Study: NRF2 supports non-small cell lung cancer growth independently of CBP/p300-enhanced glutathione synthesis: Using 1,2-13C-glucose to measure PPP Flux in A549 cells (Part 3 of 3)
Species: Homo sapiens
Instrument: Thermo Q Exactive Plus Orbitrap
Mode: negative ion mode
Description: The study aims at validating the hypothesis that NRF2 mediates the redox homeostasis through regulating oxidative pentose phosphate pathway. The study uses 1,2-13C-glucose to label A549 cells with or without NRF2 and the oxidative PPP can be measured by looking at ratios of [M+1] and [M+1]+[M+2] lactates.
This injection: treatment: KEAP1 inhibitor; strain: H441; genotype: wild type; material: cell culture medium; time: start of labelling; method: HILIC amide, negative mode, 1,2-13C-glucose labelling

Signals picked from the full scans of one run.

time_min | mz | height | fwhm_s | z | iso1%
4.60 | 544.103 | 1.1e5 | 4 | - | -
4.60 | 166.022 | 2.0e5 | 86 | - | -
4.60 | 141.011 | 1.0e5 | 14 | - | -
4.60 | 183.138 | 9.6e4 | 21 | - | -
4.60 | 127.075 | 7.8e4 | 22 | - | -
4.61 | 416.413 | 1.5e5 | 9 | - | -
4.61 | 60.001 | 1.2e5 | 2 | - | -
4.61 | 143.915 | 1.1e5 | 26 | - | -
4.61 | 248.849 | 9.3e4 | 3 | - | -
4.61 | 178.972 | 2.3e5 | 33 | - | -
4.62 | 249.100 | 1.2e5 | 4 | - | -
4.62 | 255.080 | 8.1e4 | 12 | - | -
4.62 | 611.126 | 7.4e4 | 3 | - | -
4.63 | 62.003 | 2.4e5 | 12 | - | -
4.63 | 155.063 | 8.2e4 | 9 | - | -
4.63 | 116.923 | 7.9e4 | 5 | - | -
4.63 | 251.030 | 1.2e5 | 4 | - | -
4.63 | 244.036 | 9.6e4 | 2 | - | -
4.63 | 298.060 | 8.4e4 | 14 | - | -
4.63 | 364.549 | 1.3e5 | 5 | - | -
4.63 | 121.040 | 1.1e5 | 8 | - | -
4.64 | 184.380 | 1.5e5 | 7 | - | -
4.64 | 276.941 | 1.0e5 | 19 | - | -
4.64 | 222.366 | 8.7e4 | 7 | - | -
4.64 | 362.071 | 8.0e4 | 5 | - | -
4.64 | 376.045 | 9.4e5 | 7 | 1 | 15
4.64 | 250.361 | 7.3e5 | 8 | 3 | 43
4.64 | 237.030 | 5.0e5 | 5 | - | -
4.64 | 243.702 | 3.2e5 | 8 | - | -
4.64 | 384.061 | 2.8e5 | 7 | - | -
4.64 | 154.994 | 1.1e5 | 7 | - | -
4.64 | 189.040 | 9.3e4 | 22 | - | -
4.64 | 237.699 | 9.1e4 | 2 | - | -
4.64 | 368.560 | 7.9e4 | 2 | - | -
4.64 | 378.386 | 7.5e4 | 3 | - | -
4.64 | 199.097 | 7.5e4 | 19 | - | -
4.65 | 72.992 | 1.8e5 | 68 | - | -
4.65 | 244.357 | 1.6e5 | 5 | - | -
4.65 | 213.707 | 1.4e5 | 7 | - | -
4.65 | 373.062 | 1.0e5 | 8 | - | -
4.65 | 378.564 | 7.1e4 | 3 | - | -
4.65 | 228.370 | 3.0e5 | 8 | 3 | 52
4.65 | 125.899 | 2.7e5 | 4 | - | -
4.65 | 269.360 | 1.0e5 | 5 | - | -
4.65 | 387.037 | 8.9e4 | 6 | - | -
4.65 | 255.686 | 7.8e4 | 2 | - | -
4.66 | 237.364 | 2.1e5 | 8 | - | -
4.66 | 199.043 | 1.2e5 | 5 | - | -
4.66 | 144.066 | 7.2e4 | 14 | - | -
4.66 | 505.090 | 7.2e4 | 4 | - | -
4.66 | 243.368 | 1.1e6 | 8 | - | -
4.66 | 376.734 | 8.1e5 | 10 | 3 | 72
4.66 | 376.547 | 4.0e5 | 7 | - | -
4.66 | 115.920 | 1.7e5 | 34 | - | -
4.66 | 277.075 | 1.6e5 | 7 | - | -
4.66 | 269.026 | 1.1e5 | 3 | - | -
4.66 | 295.019 | 1.1e5 | 4 | 3 | 63
4.66 | 78.958 | 5.4e5 | 53 | - | -
4.66 | 254.959 | 2.1e5 | 48 | - | -
4.66 | 321.064 | 1.6e5 | 7 | 2 | 37
4.66 | 103.002 | 1.5e5 | 43 | - | -
4.66 | 312.023 | 8.8e4 | 19 | - | -
4.67 | 125.899 | 2.6e5 | 1 | - | -
4.67 | 384.396 | 1.6e5 | 8 | 3 | 62
4.67 | 244.692 | 1.1e5 | 5 | - | -
4.67 | 347.044 | 8.4e4 | 6 | - | -
4.68 | 142.016 | 1.3e6 | 7 | - | -
4.68 | 94.979 | 1.1e6 | 7 | 1 | 4
4.68 | 123.901 | 7.5e5 | 22 | - | -
4.68 | 114.933 | 7.5e5 | 47 | - | -
4.68 | 377.404 | 2.2e5 | 6 | 3 | 46
4.68 | 566.107 | 1.8e5 | 10 | - | -
4.68 | 407.416 | 1.2e5 | 12 | - | -
4.68 | 209.040 | 1.1e5 | 8 | - | -
4.68 | 297.244 | 7.6e4 | 8 | - | -
4.68 | 116.923 | 8.8e4 | 4 | - | -
4.68 | 356.059 | 7.3e4 | 2 | - | -
4.69 | 174.946 | 4.8e5 | 78 | - | -
4.69 | 311.020 | 4.2e5 | 27 | - | -
4.69 | 366.559 | 1.8e5 | 6 | - | -
4.69 | 60.001 | 1.8e5 | 8 | - | -
4.69 | 245.036 | 1.3e5 | 2 | - | -
4.69 | 161.913 | 1.2e5 | 7 | - | -
4.69 | 368.058 | 8.2e4 | 5 | - | -
4.69 | 352.928 | 7.5e4 | 3 | - | -
4.69 | 565.605 | 3.0e5 | 8 | - | -
4.69 | 141.022 | 8.8e4 | 5 | - | -
4.70 | 61.019 | 1.9e5 | 3 | - | -
4.70 | 282.299 | 8.3e4 | 3 | - | -
4.70 | 239.201 | 7.5e4 | 30 | - | -
4.70 | 378.564 | 9.8e4 | 2 | - | -
4.70 | 184.714 | 7.6e4 | 6 | - | -
4.71 | 125.899 | 2.9e5 | 4 | - | -
4.71 | 60.019 | 2.4e5 | 2 | - | -
4.71 | 116.923 | 9.2e4 | 4 | - | -
4.71 | 253.217 | 7.2e4 | 66 | - | -
4.72 | 376.390 | 1.1e5 | 10 | - | -
4.72 | 378.386 | 8.4e4 | 3 | - | -
4.72 | 372.560 | 1.9e5 | 8 | - | -
4.72 | 566.608 | 9.6e4 | 7 | - | -
4.73 | 146.965 | 8.5e5 | 4 | - | -
4.73 | 165.021 | 7.6e4 | 3 | - | -
4.74 | 370.869 | 9.8e4 | 41 | - | -
4.74 | 154.938 | 8.2e4 | 8 | - | -
4.74 | 155.006 | 7.3e4 | 9 | - | -
4.74 | 233.924 | 1.4e5 | 39 | - | -
4.74 | 236.953 | 1.0e6 | 85 | - | -
4.74 | 192.911 | 4.3e5 | 57 | - | -
4.74 | 248.987 | 1.3e5 | 6 | - | -
4.75 | 125.899 | 2.4e5 | 2 | - | -
4.75 | 505.423 | 1.2e5 | 3 | - | -
4.75 | 267.030 | 7.2e4 | 9 | - | -
4.75 | 195.905 | 1.2e6 | 64 | - | -
4.75 | 128.034 | 1.0e5 | 7 | - | -
4.75 | 178.842 | 7.2e4 | 10 | - | -
4.78 | 378.815 | 1.0e5 | 10 | - | -
4.78 | 155.064 | 8.9e4 | 4 | - | -
4.78 | 248.963 | 1.1e5 | 2 | - | -
4.78 | 249.101 | 9.3e4 | 4 | - | -
4.78 | 141.071 | 8.9e4 | 4 | - | -
4.79 | 270.889 | 1.1e5 | 17 | - | -
4.79 | 391.717 | 1.0e5 | 18 | - | -
4.79 | 339.327 | 7.9e4 | 8 | - | -
4.80 | 94.979 | 9.6e5 | 1 | 1 | 8
4.80 | 125.899 | 2.2e5 | 6 | - | -
4.80 | 274.881 | 1.5e5 | 42 | - | -
4.80 | 505.088 | 9.2e4 | 6 | - | -
4.80 | 350.861 | 2.7e5 | 48 | - | -
4.80 | 385.058 | 1.6e5 | 6 | - | -
4.80 | 248.848 | 1.0e5 | 2 | - | -
4.80 | 510.763 | 9.1e4 | 3 | - | -
4.81 | 60.019 | 2.5e5 | 2 | - | -
4.81 | 382.066 | 1.7e5 | 5 | - | -
4.81 | 60.001 | 1.6e5 | 2 | - | -
4.81 | 116.923 | 8.6e4 | 7 | - | -
4.81 | 105.988 | 7.9e4 | 29 | - | -
4.81 | 378.065 | 2.1e5 | 8 | - | -
4.81 | 85.998 | 1.2e5 | 37 | - | -
4.81 | 271.547 | 8.0e4 | 3 | - | -
4.81 | 141.010 | 7.6e4 | 10 | - | -
4.82 | 288.040 | 3.7e5 | 7 | - | -
4.82 | 283.538 | 8.8e4 | 8 | - | -
4.82 | 112.954 | 4.6e5 | 19 | - | -
4.82 | 120.021 | 7.7e5 | 4 | - | -
4.83 | 94.979 | 1.1e6 | 2 | - | -
4.83 | 273.883 | 3.4e5 | 57 | - | -
4.83 | 292.892 | 1.7e5 | 50 | - | -
4.83 | 99.925 | 1.7e5 | 47 | - | -
4.83 | 389.713 | 1.0e5 | 5 | 3 | 83
4.83 | 577.088 | 8.8e4 | 2 | - | -
4.83 | 366.558 | 7.8e4 | 5 | - | -
4.83 | 282.545 | 4.2e5 | 5 | - | -
4.83 | 133.013 | 2.2e5 | 63 | - | -
4.83 | 248.987 | 1.3e5 | 21 | - | -
4.83 | 379.065 | 9.5e4 | 4 | - | -
4.83 | 382.401 | 9.4e4 | 7 | - | -
4.84 | 130.956 | 9.9e4 | 27 | - | -
4.84 | 567.100 | 9.7e4 | 9 | - | -
4.84 | 284.920 | 9.6e4 | 24 | - | -
4.84 | 155.063 | 9.0e4 | 5 | - | -
4.84 | 141.070 | 9.1e4 | 5 | - | -
4.84 | 110.024 | 8.6e4 | 7 | - | -
4.84 | 371.728 | 8.3e4 | 2 | - | -
4.84 | 176.843 | 8.2e4 | 38 | - | -
4.84 | 213.707 | 7.8e4 | 3 | - | -
4.84 | 141.012 | 7.5e4 | 5 | - | -
4.85 | 196.910 | 1.1e5 | 21 | - | -
4.85 | 249.100 | 1.1e5 | 6 | - | -
4.85 | 116.968 | 9.9e4 | 5 | - | -
4.85 | 283.789 | 7.3e4 | 4 | - | -
4.85 | 196.903 | 3.2e5 | 50 | - | -
4.85 | 566.598 | 2.3e5 | 13 | - | -
4.85 | 339.904 | 1.9e5 | 92 | - | -
4.86 | 384.389 | 5.0e5 | 18 | 3 | 67
4.86 | 282.796 | 2.5e5 | 4 | - | -
4.86 | 155.007 | 9.6e4 | 18 | - | -
4.86 | 362.399 | 2.3e5 | 9 | 3 | 79
4.86 | 126.904 | 9.0e4 | 40 | - | -
4.86 | 165.021 | 7.7e4 | 1 | - | -
4.87 | 566.096 | 3.4e5 | 7 | - | -
4.87 | 94.979 | 1.1e6 | 2 | - | -
4.87 | 146.965 | 7.9e5 | 38 | - | -
4.87 | 125.899 | 3.1e5 | 4 | - | -
4.87 | 382.820 | 1.3e5 | 2 | - | -
4.87 | 510.763 | 1.2e5 | 3 | - | -
4.87 | 198.983 | 1.1e5 | 30 | - | -
4.88 | 137.026 | 7.9e4 | 13 | - | -
4.89 | 288.291 | 2.1e5 | 2 | - | -
4.89 | 288.542 | 1.0e5 | 6 | - | -
4.89 | 116.886 | 9.4e4 | 7 | - | -
4.90 | 248.960 | 1.1e5 | 4 | - | -
4.90 | 121.040 | 8.0e4 | 7 | - | -
4.91 | 184.937 | 8.0e4 | 46 | - | -
4.92 | 116.969 | 7.7e4 | 6 | - | -
4.92 | 95.980 | 7.2e4 | 10 | - | -
4.93 | 283.046 | 1.1e5 | 6 | - | -
4.93 | 389.713 | 7.6e4 | 2 | - | -
4.93 | 116.923 | 9.1e4 | 4 | - | -
4.93 | 136.891 | 7.8e4 | 10 | - | -
4.94 | 60.014 | 1.0e5 | 3 | - | -
4.94 | 334.939 | 7.3e4 | 12 | - | -
4.95 | 60.019 | 2.5e5 | 1 | - | -
4.95 | 60.001 | 1.7e5 | 8 | - | -
4.95 | 248.846 | 9.8e4 | 9 | - | -
4.95 | 288.542 | 9.2e4 | 5 | - | -
4.95 | 339.327 | 7.5e4 | 7 | - | -
4.95 | 125.899 | 2.9e5 | 5 | - | -
4.96 | 94.979 | 1.1e6 | 10 | - | -
4.96 | 210.900 | 1.1e5 | 35 | - | -
4.96 | 154.996 | 7.5e4 | 3 | - | -
4.97 | 286.912 | 2.9e5 | 58 | - | -
4.97 | 368.871 | 7.5e4 | 21 | - | -
4.97 | 60.019 | 2.4e5 | 2 | - | -
4.97 | 407.082 | 9.8e4 | 10 | - | -
4.98 | 155.007 | 9.8e4 | 12 | - | -
4.98 | 155.063 | 8.5e4 | 8 | - | -
4.99 | 116.968 | 9.6e4 | 8 | - | -
4.99 | 217.106 | 7.5e4 | 4 | - | -
5.00 | 219.007 | 1.6e5 | 48 | - | -
5.00 | 141.070 | 8.2e4 | 7 | - | -
5.00 | 249.100 | 9.6e4 | 8 | - | -
5.01 | 123.901 | 7.6e5 | 33 | - | -
5.01 | 125.899 | 2.9e5 | 4 | - | -
5.01 | 371.393 | 9.5e4 | 7 | - | -
5.01 | 116.923 | 8.3e4 | 6 | - | -
5.01 | 213.982 | 7.3e4 | 10 | - | -
5.02 | 116.933 | 4.8e5 | 21 | - | -
5.03 | 118.926 | 3.9e5 | 78 | - | -
5.03 | 100.003 | 1.2e5 | 11 | - | -
5.03 | 154.938 | 9.1e4 | 6 | - | -
5.04 | 125.899 | 2.3e5 | 2 | - | -
5.05 | 511.759 | 1.1e5 | 1 | - | -
5.06 | 391.909 | 2.4e5 | 52 | - | -
5.06 | 116.923 | 9.2e4 | 4 | - | -
5.06 | 290.894 | 8.4e4 | 37 | - | -
5.06 | 171.957 | 7.7e4 | 20 | - | -
5.06 | 297.244 | 7.2e4 | 22 | - | -
5.06 | 94.979 | 9.8e5 | 1 | - | -
5.06 | 155.007 | 9.7e4 | 8 | - | -
5.07 | 134.894 | 2.2e5 | 61 | - | -
5.07 | 288.909 | 1.4e5 | 45 | - | -
5.07 | 208.934 | 1.2e6 | 70 | - | -
5.07 | 125.899 | 2.7e5 | 1 | - | -
5.08 | 248.846 | 8.9e4 | 10 | - | -
5.08 | 222.968 | 9.3e4 | 14 | - | -
5.08 | 420.903 | 7.7e4 | 3 | - | -
5.09 | 313.931 | 1.2e6 | 79 | - | -
5.09 | 62.984 | 1.3e5 | 36 | - | -
5.09 | 288.542 | 7.7e4 | 5 | - | -
5.09 | 383.568 | 1.7e5 | 2 | - | -
5.09 | 297.153 | 8.3e4 | 36 | - | -
5.09 | 137.026 | 8.9e4 | 5 | - | -
5.09 | 124.990 | 8.1e4 | 7 | - | -
5.10 | 365.064 | 8.4e4 | 6 | - | -
5.12 | 62.003 | 2.7e5 | 3 | - | -
5.12 | 155.064 | 9.2e4 | 3 | - | -
5.12 | 116.969 | 9.1e4 | 3 | - | -
5.12 | 210.931 | 4.8e5 | 69 | - | -
5.12 | 116.933 | 4.6e5 | 7 | - | -
5.12 | 325.184 | 1.3e5 | 41 | - | -
5.12 | 392.908 | 8.2e4 | 5 | - | -
5.12 | 95.980 | 7.3e4 | 7 | - | -
5.12 | 141.071 | 7.2e4 | 5 | - | -
5.13 | 130.930 | 7.9e4 | 3 | - | -
5.13 | 61.972 | 2.7e5 | 3 | - | -
5.13 | 310.902 | 2.6e5 | 54 | - | -
5.13 | 125.899 | 2.6e5 | 5 | - | -
5.13 | 60.001 | 1.7e5 | 3 | - | -
5.13 | 279.997 | 8.1e4 | 9 | - | -
5.14 | 383.317 | 2.7e5 | 7 | - | -
5.15 | 116.924 | 7.2e4 | 3 | - | -
5.15 | 388.562 | 1.7e5 | 3 | - | -
5.15 | 388.813 | 1.2e5 | 4 | - | -
5.15 | 248.960 | 1.0e5 | 6 | - | -
5.15 | 116.923 | 8.0e4 | 6 | - | -
5.16 | 95.951 | 5.5e5 | 76 | - | -
5.16 | 125.899 | 2.9e5 | 3 | - | -
5.17 | 60.019 | 2.6e5 | 2 | - | -
5.17 | 60.031 | 1.8e5 | 5 | - | -
5.17 | 116.968 | 9.0e4 | 6 | - | -
5.17 | 249.100 | 8.9e4 | 12 | - | -
5.17 | 155.063 | 8.5e4 | 6 | - | -
5.18 | 134.864 | 8.2e4 | 6 | - | -
5.18 | 383.818 | 7.8e4 | 7 | - | -
5.18 | 197.997 | 7.2e4 | 16 | - | -
5.18 | 136.990 | 4.3e5 | 98 | - | -
5.18 | 173.003 | 1.8e5 | 65 | - | -
5.18 | 154.996 | 8.0e4 | 23 | - | -
5.19 | 511.091 | 1.6e5 | 10 | - | -
5.19 | 228.370 | 7.5e4 | 4 | - | -
5.19 | 114.935 | 9.3e5 | 49 | - | -
5.19 | 112.954 | 5.1e5 | 57 | - | -
5.19 | 142.517 | 1.1e5 | 1 | - | -
5.20 | 137.939 | 3.0e5 | 68 | - | -
5.20 | 248.987 | 1.1e5 | 57 | - | -
5.20 | 389.063 | 9.6e4 | 3 | - | -
5.20 | 379.065 | 9.2e4 | 4 | - | -
5.21 | 125.899 | 2.9e5 | 7 | - | -
5.21 | 116.923 | 8.2e4 | 3 | - | -
5.22 | 94.979 | 1.1e6 | 12 | - | -
5.23 | 118.932 | 1.3e5 | 55 | - | -
5.23 | 566.598 | 1.2e5 | 6 | - | -
5.24 | 135.944 | 7.2e5 | 46 | - | -
5.24 | 256.961 | 2.5e5 | 53 | - | -
5.24 | 351.860 | 9.0e4 | 44 | - | -
5.25 | 511.425 | 1.7e5 | 8 | - | -
5.25 | 355.978 | 2.5e5 | 63 | - | -
5.25 | 252.979 | 1.1e5 | 50 | - | -
5.25 | 325.311 | 7.3e4 | 8 | - | -
5.26 | 132.867 | 1.5e5 | 36 | - | -
5.27 | 209.934 | 1.6e5 | 52 | - | -
5.27 | 327.087 | 1.4e5 | 50 | - | -
5.27 | 116.886 | 9.7e4 | 7 | - | -
5.27 | 248.846 | 8.9e4 | 7 | - | -
5.27 | 346.260 | 7.4e4 | 8 | - | -
5.27 | 94.979 | 1.2e6 | 6 | - | -
5.27 | 378.065 | 8.3e4 | 7 | 2 | 69
5.28 | 217.011 | 2.0e5 | 3 | - | -
5.28 | 310.648 | 8.6e4 | 4 | - | -
5.28 | 382.820 | 1.0e5 | 2 | - | -
5.28 | 228.370 | 7.2e4 | 2 | - | -
5.29 | 248.960 | 9.4e4 | 6 | - | -
5.29 | 116.923 | 8.4e4 | 6 | - | -
5.29 | 217.106 | 7.4e4 | 7 | - | -
5.29 | 278.001 | 9.6e5 | 84 | - | -
5.29 | 362.399 | 9.1e4 | 1 | - | -
5.30 | 114.935 | 1.0e6 | 69 | - | -
5.30 | 383.066 | 2.7e5 | 7 | - | -
5.30 | 116.968 | 8.4e4 | 5 | - | -
5.30 | 155.063 | 8.7e4 | 5 | - | -
5.30 | 249.100 | 8.5e4 | 5 | - | -
5.31 | 116.924 | 7.6e4 | 8 | - | -
5.32 | 234.921 | 1.1e5 | 10 | - | -
5.32 | 371.059 | 7.4e4 | 1 | - | -
5.32 | 388.562 | 1.4e5 | 3 | - | -
5.32 | 511.759 | 8.4e4 | 7 | - | -
5.32 | 368.871 | 7.5e4 | 13 | - | -
5.33 | 125.899 | 2.8e5 | 3 | - | -
5.34 | 61.971 | 2.5e5 | 3 | - | -
5.35 | 116.933 | 5.3e5 | 20 | - | -
5.35 | 248.847 | 7.5e4 | 8 | - | -
5.35 | 65.013 | 1.2e6 | 3 | - | -
5.35 | 154.938 | 9.4e4 | 4 | - | -
5.35 | 189.040 | 8.6e4 | 4 | - | -
5.35 | 99.019 | 8.2e4 | 6 | - | -
5.36 | 315.928 | 1.9e5 | 37 | - | -
5.36 | 125.899 | 2.7e5 | 3 | - | -
5.37 | 311.169 | 1.7e5 | 67 | - | -
5.37 | 324.914 | 7.2e4 | 20 | - | -
5.37 | 217.106 | 7.2e4 | 8 | - | -
5.38 | 135.944 | 7.6e5 | 33 | - | -
5.38 | 303.013 | 1.3e5 | 50 | - | -
5.38 | 155.064 | 7.9e4 | 3 | - | -
5.38 | 331.033 | 8.1e4 | 20 | - | -
5.38 | 116.969 | 7.7e4 | 3 | - | -
5.38 | 171.957 | 7.2e4 | 13 | - | -
5.39 | 94.979 | 1.1e6 | 2 | 1 | 6
5.39 | 217.011 | 1.4e5 | 4 | - | -
5.40 | 220.971 | 1.7e5 | 32 | - | -
5.40 | 237.958 | 7.2e4 | 12 | - | -
5.40 | 125.899 | 2.7e5 | 5 | - | -
5.42 | 146.965 | 6.1e5 | 26 | - | -
5.42 | 314.931 | 3.5e5 | 77 | - | -
5.42 | 250.982 | 2.4e5 | 63 | - | -
5.42 | 224.877 | 1.4e5 | 63 | - | -
5.43 | 383.818 | 7.8e4 | 3 | - | -
5.43 | 120.021 | 2.4e5 | 3 | - | -
5.43 | 60.031 | 1.7e5 | 6 | - | -
5.43 | 116.968 | 7.7e4 | 6 | - | -
5.44 | 155.063 | 9.2e4 | 6 | - | -
5.44 | 249.100 | 7.6e4 | 6 | - | -
5.46 | 65.013 | 1.3e6 | 7 | - | -
5.47 | 115.039 | 5.0e5 | 41 | - | -
5.47 | 328.071 | 1.3e5 | 28 | - | -
5.47 | 273.891 | 9.3e4 | 6 | - | -
5.47 | 94.979 | 1.1e6 | 9 | - | -
5.47 | 298.060 | 7.3e4 | 27 | - | -
5.47 | 295.920 | 1.3e5 | 38 | - | -
5.47 | 511.760 | 8.4e4 | 2 | - | -
5.49 | 161.045 | 9.3e4 | 5 | - | -
5.49 | 316.982 | 7.7e4 | 12 | - | -
5.49 | 125.899 | 2.3e5 | 3 | - | -
5.49 | 120.021 | 1.5e5 | 1 | - | -
5.49 | 288.291 | 7.5e4 | 7 | - | -
5.50 | 154.996 | 7.6e4 | 11 | - | -
5.51 | 325.967 | 9.3e4 | 36 | - | -
5.51 | 116.933 | 4.5e5 | 7 | - | -
5.51 | 217.011 | 1.7e5 | 2 | - | -
5.51 | 389.063 | 8.2e4 | 2 | - | -
5.51 | 217.106 | 7.1e4 | 11 | - | -
5.52 | 155.064 | 9.4e4 | 3 | - | -
5.52 | 216.992 | 8.1e4 | 3 | - | -
5.52 | 116.968 | 7.6e4 | 7 | - | -
5.54 | 125.899 | 2.5e5 | 3 | - | -
5.55 | 125.899 | 2.5e5 | 1 | - | -
5.56 | 65.013 | 1.2e6 | 4 | - | -
5.56 | 94.979 | 1.1e6 | 2 | - | -
5.56 | 155.063 | 9.0e4 | 4 | - | -
5.56 | 130.930 | 7.3e4 | 20 | - | -
5.57 | 279.000 | 1.1e5 | 14 | - | -
